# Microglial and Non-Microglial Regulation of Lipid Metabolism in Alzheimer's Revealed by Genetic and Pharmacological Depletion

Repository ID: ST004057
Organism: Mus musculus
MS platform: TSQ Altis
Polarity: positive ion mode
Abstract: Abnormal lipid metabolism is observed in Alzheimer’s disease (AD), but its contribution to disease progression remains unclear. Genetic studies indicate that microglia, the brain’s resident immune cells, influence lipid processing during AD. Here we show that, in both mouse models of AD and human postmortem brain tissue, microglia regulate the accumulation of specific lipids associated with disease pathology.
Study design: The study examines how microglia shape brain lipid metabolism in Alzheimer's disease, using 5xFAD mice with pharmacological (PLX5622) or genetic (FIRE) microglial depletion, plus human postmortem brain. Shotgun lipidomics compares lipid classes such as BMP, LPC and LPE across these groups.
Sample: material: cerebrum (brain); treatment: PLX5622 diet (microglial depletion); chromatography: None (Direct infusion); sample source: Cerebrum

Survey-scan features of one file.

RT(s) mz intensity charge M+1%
2 520.2 1.2e6 - -
3 503.6 1.5e5 - -
4 598.2 1.9e5 - -
4 695.9 9.1e4 - -
5 508.9 4.0e5 - -
5 605.8 1.2e5 - -
5 717.0 5.7e4 - -
6 643.9 5.2e4 - -
7 571.5 5.1e5 - -
7 536.8 9.9e4 - -
7 534.7 2.6e5 - -
7 566.9 1.7e5 - -
7 669.0 1.0e5 - -
7 530.9 1.0e5 - -
7 659.7 5.8e4 - -
7 688.1 4.6e4 - -
7 794.5 3.7e4 - -
8 698.5 5.8e4 - -
8 717.7 5.1e4 - -
8 830.8 4.1e4 - -
9 494.9 2.5e5 - -
9 495.7 1.8e5 - -
9 647.1 1.1e5 - -
9 644.9 4.7e4 - -
9 821.6 2.7e4 - -
10 590.1 1.2e5 - -
10 560.2 1.2e5 - -
11 744.1 9.6e4 - -
11 779.2 6.1e4 - -
11 746.1 6.0e4 - -
11 748.0 4.5e4 - -
11 741.5 4.4e4 - -
11 846.6 3.6e4 - -
12 491.4 1.3e5 - -
12 492.0 1.2e5 - -
12 636.8 8.2e4 - -
13 507.9 2.3e5 - -
13 606.5 1.7e5 - -
13 642.4 8.5e4 - -
13 717.3 4.9e4 - -
13 528.8 2.8e5 - -
15 646.6 4.1e4 - -
